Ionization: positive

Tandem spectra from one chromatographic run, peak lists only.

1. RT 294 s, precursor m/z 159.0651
peakList <- data.frame(masses = c(81.0698, 85.0646, 91.0541, 95.0855, 99.0438, 99.0803, 105.0698, 113.0596, 114.0548, 117.0543, 131.0853, 144.0932, 159.0650),
  heights = c(9, 5, 16, 18, 55, 9, 10, 8, 10, 167, 46, 14, 1000))

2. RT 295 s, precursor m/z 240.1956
peakList <- data.frame(masses = c(86.0599, 87.0439, 98.0598, 102.0547, 104.0704, 116.0703, 170.1172, 172.1328, 223.1328, 240.1952),
  heights = c(135, 265, 70, 26, 1000, 102, 106, 539, 23, 813))

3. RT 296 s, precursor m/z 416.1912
peakList <- data.frame(masses = c(109.0645, 161.0958, 215.1065, 220.1687, 229.1221, 243.1376, 245.1168, 257.1169, 271.1327, 275.1274, 289.1432, 293.1383, 299.1276, 303.1219, 307.1534, 317.1379, 321.1327, 335.1118, 335.1487, 339.1427, 345.1329, 345.1706, 353.1595, 363.1435, 363.1810, 381.1150, 381.1544, 399.1653),
  heights = c(192, 199, 207, 230, 222, 233, 185, 192, 277, 213, 354, 182, 326, 202, 203, 652, 302, 218, 733, 245, 495, 269, 372, 899, 321, 210, 1000, 341))

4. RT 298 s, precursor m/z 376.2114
peakList <- data.frame(masses = c(85.0648, 93.0697, 107.0488, 107.0853, 109.0646, 125.0957, 135.0800, 153.0908, 165.0909, 206.1172, 249.1116, 259.1325, 277.1424, 295.1168, 295.1530, 298.1795, 305.1373, 313.1266, 316.1902, 323.1115, 323.1483, 332.2215, 340.1905, 341.1228, 341.1617, 358.1672, 358.2017, 376.2111),
  heights = c(9, 16, 10, 34, 16, 21, 10, 22, 11, 145, 11, 8, 14, 14, 12, 18, 16, 10, 21, 11, 21, 44, 17, 13, 17, 9, 107, 1000))

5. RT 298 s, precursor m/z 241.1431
peakList <- data.frame(masses = c(83.0855, 93.0697, 95.0853, 97.0282, 97.0646, 107.0853, 109.1010, 111.0802, 119.0853, 121.1009, 123.0801, 125.0959, 135.0800, 135.1165, 137.0958, 139.0750, 145.1009, 159.1166, 163.1114, 165.0907, 177.1270, 181.0858, 181.1218, 183.1011, 195.1011, 205.1219, 223.1324, 241.1425),
  heights = c(137, 173, 186, 210, 167, 389, 158, 260, 156, 568, 259, 201, 136, 184, 142, 236, 140, 182, 257, 302, 201, 392, 641, 131, 153, 260, 1000, 493))

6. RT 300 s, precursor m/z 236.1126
peakList <- data.frame(masses = c(117.0545, 117.0697, 124.0753, 159.0650, 176.0707, 176.1066, 190.1208, 218.0814, 218.1168),
  heights = c(33, 24, 23, 1000, 32, 348, 40, 36, 83))

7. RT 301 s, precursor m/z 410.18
peakList <- data.frame(masses = c(229.1222, 241.1227, 255.1375, 267.1373, 269.1172, 269.1509, 283.1322, 285.1481, 287.1270, 301.1426, 311.1266, 311.1631, 313.1428, 315.1212, 329.1375, 329.1745, 333.1335, 339.1220, 339.1589, 347.1485, 357.1325, 357.1699, 375.1429, 375.1813, 392.1680, 393.1537, 393.1919, 410.1764),
  heights = c(154, 140, 165, 127, 143, 127, 273, 173, 140, 265, 310, 196, 125, 139, 572, 228, 127, 183, 142, 450, 453, 316, 1000, 377, 199, 891, 165, 301))

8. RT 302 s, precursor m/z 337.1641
peakList <- data.frame(masses = c(107.0853, 109.0646, 119.0852, 121.0646, 123.0801, 145.1009, 149.0959, 157.1009, 159.1165, 161.0955, 173.0959, 199.1110, 203.1057, 213.1268, 217.1213, 231.1374, 245.1533, 255.1380, 259.1308, 273.1123, 273.1480, 291.1219, 291.1587, 301.1425, 319.1172, 319.1544, 320.1508, 337.1634),
  heights = c(205, 258, 196, 215, 197, 229, 200, 217, 260, 210, 217, 191, 210, 224, 252, 265, 210, 313, 192, 228, 542, 257, 207, 485, 349, 677, 231, 1000))

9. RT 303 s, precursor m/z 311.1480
peakList <- data.frame(masses = c(93.0697, 95.0490, 107.0853, 109.0646, 119.0853, 123.0802, 127.0751, 137.0959, 139.0750, 145.1008, 149.0957, 153.0907, 159.1167, 161.0958, 173.0958, 177.0908, 187.1113, 197.1164, 205.1218, 219.1370, 229.1217, 233.1168, 247.1324, 265.1425, 275.1273, 293.1368, 294.1370, 311.1467),
  heights = c(253, 285, 327, 328, 291, 305, 432, 690, 428, 307, 265, 818, 268, 326, 252, 322, 349, 361, 398, 295, 336, 742, 792, 421, 658, 1000, 321, 735))

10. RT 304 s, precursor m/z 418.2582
peakList <- data.frame(masses = c(109.0645, 120.0805, 123.0798, 144.0805, 146.0961, 158.0956, 186.1271, 187.1349, 200.1429, 212.1429, 214.1586, 215.1665, 270.2208, 291.1219, 298.2148, 301.1427, 319.1166, 319.1532, 337.1273, 337.1636, 347.1484, 358.2374, 365.1214, 365.1590, 383.1241, 383.1742, 400.2500, 418.2583),
  heights = c(11, 10, 10, 54, 23, 9, 11, 21, 119, 59, 136, 238, 34, 10, 17, 11, 11, 20, 15, 15, 18, 22, 13, 24, 13, 19, 18, 1000))

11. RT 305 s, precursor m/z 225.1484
peakList <- data.frame(masses = c(81.0699, 85.0283, 95.0853, 99.0438, 107.0853, 109.0646, 109.1010, 119.0853, 121.1009, 123.0802, 123.1165, 125.0958, 137.0958, 139.1114, 147.1166, 149.0958, 151.0751, 155.1063, 161.0958, 165.0907, 165.1271, 167.1063, 179.1062, 183.1375, 189.1270, 207.1009, 207.1376, 225.1476),
  heights = c(55, 1000, 64, 328, 190, 123, 51, 56, 137, 155, 648, 99, 64, 63, 49, 127, 126, 62, 50, 59, 68, 182, 91, 137, 46, 72, 992, 335))

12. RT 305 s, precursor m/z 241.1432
peakList <- data.frame(masses = c(83.0491, 93.0697, 95.0854, 105.0696, 107.0853, 119.0853, 121.0647, 121.1009, 123.0802, 135.0801, 135.1165, 139.0751, 149.0958, 159.1166, 161.1323, 163.1113, 167.0700, 167.1064, 177.0910, 177.1270, 181.0857, 181.1218, 195.1011, 195.1374, 205.1220, 223.0977, 223.1323, 241.1418),
  heights = c(76, 97, 100, 89, 150, 114, 80, 1000, 150, 96, 101, 73, 94, 191, 99, 109, 139, 92, 101, 241, 128, 133, 161, 93, 231, 166, 514, 193))

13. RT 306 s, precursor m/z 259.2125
peakList <- data.frame(masses = c(84.0443, 95.0853, 97.1010, 107.0853, 109.0644, 114.0660, 114.1275, 121.1011, 122.0600, 123.0803, 123.1167, 124.0754, 124.0837, 136.0756, 157.1008, 167.1066, 168.1380, 171.1164, 182.1253, 195.1017, 200.1641, 210.1598, 213.1270, 224.1362, 242.1164, 242.1474, 242.1855, 259.2121),
  heights = c(129, 23, 68, 39, 26, 875, 236, 38, 22, 26, 25, 69, 33, 31, 23, 41, 1000, 26, 33, 22, 345, 369, 24, 52, 32, 71, 87, 836))

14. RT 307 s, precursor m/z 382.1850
peakList <- data.frame(masses = c(105.0698, 119.0855, 185.1319, 213.1271, 231.1371, 241.1218, 255.1375, 257.1532, 259.1324, 273.1478, 283.1323, 287.1268, 301.1065, 301.1427, 305.1379, 311.1268, 319.1170, 319.1535, 329.1010, 329.1377, 329.1750, 347.1110, 347.1486, 347.1855, 364.1788, 365.1210, 365.1593, 382.1866),
  heights = c(182, 146, 137, 133, 178, 144, 244, 173, 163, 226, 287, 174, 164, 586, 122, 164, 149, 415, 116, 531, 208, 258, 1000, 240, 185, 198, 924, 298))

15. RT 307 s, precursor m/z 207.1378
peakList <- data.frame(masses = c(81.0698, 85.0283, 91.0540, 93.0697, 105.0697, 107.0854, 109.0647, 109.1011, 119.0854, 121.1010, 123.0802, 123.1166, 131.0852, 133.1008, 137.0960, 147.0803, 147.1165, 149.0959, 151.0751, 161.0958, 161.1322, 165.0906, 165.1269, 171.1168, 179.1050, 189.0887, 189.1269, 207.1360),
  heights = c(58, 1000, 56, 50, 100, 79, 89, 54, 161, 58, 150, 424, 78, 117, 54, 134, 119, 134, 302, 157, 87, 54, 57, 51, 49, 88, 156, 526))

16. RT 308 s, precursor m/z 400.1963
peakList <- data.frame(masses = c(203.1064, 217.1220, 231.1374, 255.1374, 259.1324, 273.1480, 283.1322, 287.1272, 291.1219, 291.1583, 301.1064, 301.1428, 305.1378, 319.1170, 319.1535, 323.1491, 329.1377, 329.1750, 337.1269, 337.1645, 347.1113, 347.1486, 347.1857, 351.1430, 365.1208, 365.1594, 383.1313, 383.1702),
  heights = c(140, 163, 151, 184, 207, 312, 197, 157, 149, 151, 141, 572, 238, 274, 658, 152, 397, 148, 265, 317, 195, 772, 194, 192, 314, 1000, 204, 382))

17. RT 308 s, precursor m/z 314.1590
peakList <- data.frame(masses = c(83.0491, 105.0697, 123.0800, 131.0853, 135.0437, 145.1008, 149.0595, 151.0751, 159.1165, 173.0956, 173.1320, 177.0544, 187.1112, 189.1269, 191.1061, 205.1221, 215.1064, 217.1219, 219.1013, 233.1168, 237.0751, 243.1010, 251.1272, 261.1115, 261.1466, 279.1220, 279.1569, 297.1322),
  heights = c(85, 77, 67, 83, 77, 63, 72, 122, 68, 83, 68, 62, 199, 128, 109, 124, 302, 93, 162, 348, 195, 98, 170, 861, 88, 770, 112, 1000))

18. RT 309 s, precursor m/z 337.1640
peakList <- data.frame(masses = c(107.0852, 109.0646, 145.1008, 157.1010, 159.1165, 161.0959, 171.1167, 173.0959, 175.1114, 185.1320, 199.1111, 203.1062, 213.1268, 217.1217, 227.1428, 231.1371, 245.1153, 255.1374, 259.1313, 273.1122, 273.1481, 291.1584, 301.1067, 301.1425, 319.1176, 319.1538, 320.1504, 337.1631),
  heights = c(177, 201, 204, 192, 181, 175, 220, 224, 187, 190, 207, 176, 205, 243, 178, 256, 179, 289, 250, 239, 504, 234, 175, 469, 306, 629, 201, 1000))

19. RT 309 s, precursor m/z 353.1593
peakList <- data.frame(masses = c(95.0490, 107.0852, 109.0646, 119.0853, 133.1007, 135.0801, 159.1166, 161.0959, 173.0954, 187.1115, 189.0907, 201.1268, 215.1066, 229.1217, 233.0803, 243.1374, 261.1470, 271.1323, 275.1276, 289.1426, 299.1265, 307.1536, 317.1376, 317.1738, 318.1384, 335.1485, 336.1475, 353.1577),
  heights = c(277, 253, 281, 326, 248, 323, 289, 270, 277, 272, 259, 258, 274, 411, 290, 397, 312, 530, 369, 766, 300, 349, 779, 246, 272, 804, 396, 1000))

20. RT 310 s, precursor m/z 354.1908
peakList <- data.frame(masses = c(171.1165, 173.0956, 175.1113, 199.1113, 213.1272, 227.1425, 229.1219, 231.1376, 245.1164, 245.1530, 255.1375, 257.1523, 259.1323, 273.1118, 273.1478, 275.1637, 277.1427, 283.1322, 291.1220, 291.1582, 301.1064, 301.1428, 319.1169, 319.1534, 336.1456, 337.1269, 337.1643, 354.1939),
  heights = c(114, 123, 127, 98, 136, 100, 114, 137, 107, 112, 238, 100, 217, 168, 398, 150, 108, 156, 196, 260, 142, 534, 378, 803, 186, 364, 1000, 229))

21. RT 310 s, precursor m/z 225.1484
peakList <- data.frame(masses = c(81.0699, 83.0855, 85.0283, 95.0853, 99.0439, 105.0697, 107.0853, 109.0646, 109.1010, 119.0853, 121.1009, 123.0802, 123.1165, 125.0958, 137.0957, 139.1114, 147.1165, 149.0958, 151.0751, 161.0958, 165.1271, 167.1063, 179.1063, 183.1375, 189.1268, 207.1025, 207.1376, 225.1478),
  heights = c(67, 65, 651, 84, 1000, 55, 365, 302, 58, 58, 186, 222, 522, 129, 56, 63, 89, 180, 86, 73, 165, 438, 136, 427, 72, 117, 717, 397))

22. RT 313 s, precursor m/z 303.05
peakList <- data.frame(masses = c(214.1583, 215.1619, 229.1818, 230.1853, 303.0493),
  heights = c(111, 397, 205, 1000, 850))

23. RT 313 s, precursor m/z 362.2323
peakList <- data.frame(masses = c(140.1430, 216.1379, 230.1535, 231.1605, 244.1691, 256.2052, 263.1271, 281.1375, 291.1216, 309.1320, 327.1435, 329.2336, 330.2056, 344.1504, 344.2205, 362.2322),
  heights = c(25, 69, 413, 50, 1000, 31, 29, 33, 22, 37, 42, 33, 33, 26, 34, 754))

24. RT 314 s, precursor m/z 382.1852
peakList <- data.frame(masses = c(105.0697, 119.0852, 187.1110, 241.1219, 255.1375, 257.1533, 259.1324, 273.1478, 283.1321, 285.1478, 287.1268, 301.1061, 301.1425, 301.1779, 305.1374, 311.1266, 319.1170, 319.1532, 329.1007, 329.1374, 329.1743, 347.1109, 347.1485, 347.1857, 364.1777, 365.1206, 365.1592, 382.1869),
  heights = c(188, 143, 112, 126, 262, 150, 117, 195, 286, 134, 125, 139, 589, 114, 117, 175, 153, 462, 119, 558, 229, 241, 1000, 213, 178, 154, 853, 270))

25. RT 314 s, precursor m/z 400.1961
peakList <- data.frame(masses = c(89.0596, 133.0858, 217.1215, 231.1374, 255.1369, 259.1321, 273.1118, 273.1475, 283.1320, 287.1266, 291.1216, 291.1580, 301.1425, 303.1581, 305.1375, 319.1165, 319.1530, 323.1483, 329.1373, 337.1266, 337.1638, 347.1113, 347.1480, 347.1856, 365.1205, 365.1588, 383.1311, 383.1692),
  heights = c(177, 115, 119, 154, 168, 208, 116, 243, 185, 166, 137, 161, 509, 130, 180, 194, 511, 138, 347, 201, 281, 145, 665, 190, 255, 1000, 131, 382))

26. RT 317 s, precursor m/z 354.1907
peakList <- data.frame(masses = c(133.1008, 159.0801, 173.0959, 175.1114, 177.0906, 187.1112, 213.1270, 215.1422, 219.1012, 227.1425, 231.1373, 241.1216, 255.1374, 257.1529, 259.1321, 273.1118, 273.1474, 275.1633, 277.1423, 283.1323, 291.1216, 291.1579, 301.1422, 319.1167, 319.1530, 337.1271, 337.1635, 354.1917),
  heights = c(57, 52, 132, 158, 51, 60, 91, 50, 54, 53, 96, 78, 174, 104, 159, 60, 210, 235, 75, 143, 76, 124, 316, 102, 391, 109, 1000, 127))

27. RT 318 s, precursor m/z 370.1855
peakList <- data.frame(masses = c(159.1165, 161.0957, 201.1275, 229.1221, 243.1374, 245.1531, 247.1320, 257.1163, 261.1476, 271.1321, 273.1476, 275.1268, 289.1066, 289.1424, 293.1371, 299.1265, 299.1626, 307.1167, 307.1527, 317.1005, 317.1373, 317.1740, 335.1110, 335.1479, 335.1848, 353.1211, 353.1589, 370.1907),
  heights = c(113, 117, 108, 156, 251, 128, 123, 110, 157, 313, 109, 160, 137, 561, 134, 180, 106, 130, 406, 107, 593, 214, 241, 1000, 200, 156, 677, 217))

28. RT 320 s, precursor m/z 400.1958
peakList <- data.frame(masses = c(203.1063, 217.1217, 231.1373, 241.1218, 245.1167, 255.1375, 259.1322, 273.1475, 277.1426, 283.1319, 287.1269, 291.1581, 301.1423, 301.1786, 305.1373, 319.1166, 319.1533, 323.1485, 329.1373, 329.1744, 337.1265, 337.1639, 347.1482, 347.1853, 365.1206, 365.1589, 383.1307, 383.1699),
  heights = c(136, 131, 144, 128, 133, 207, 203, 263, 159, 183, 160, 176, 487, 137, 213, 175, 638, 135, 321, 173, 165, 322, 729, 241, 212, 1000, 142, 410))

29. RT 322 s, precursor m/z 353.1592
peakList <- data.frame(masses = c(107.0852, 109.0646, 119.0853, 135.0802, 145.1007, 159.1163, 161.0959, 171.1163, 173.0956, 187.1114, 191.1063, 201.1267, 224.1359, 229.1215, 243.1371, 247.1317, 252.1305, 261.1476, 271.1322, 289.1425, 299.1266, 307.1517, 317.1373, 317.1740, 318.1386, 335.1481, 336.1483, 353.1574),
  heights = c(333, 296, 320, 287, 311, 317, 323, 271, 273, 311, 266, 293, 284, 428, 447, 318, 539, 332, 563, 712, 318, 386, 689, 327, 342, 953, 421, 1000))

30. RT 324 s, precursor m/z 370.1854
peakList <- data.frame(masses = c(159.1166, 161.0956, 201.1270, 227.1430, 229.1218, 243.1374, 245.1530, 247.1323, 261.1477, 271.1319, 271.1680, 273.1477, 275.1270, 289.1068, 289.1424, 289.1780, 293.1371, 299.1267, 299.1628, 307.1167, 307.1528, 317.1374, 317.1740, 335.1113, 335.1480, 335.1849, 353.1210, 353.1590),
  heights = c(114, 100, 116, 111, 146, 240, 166, 119, 168, 318, 100, 113, 166, 124, 618, 104, 143, 175, 107, 131, 402, 629, 255, 199, 1000, 225, 165, 669))
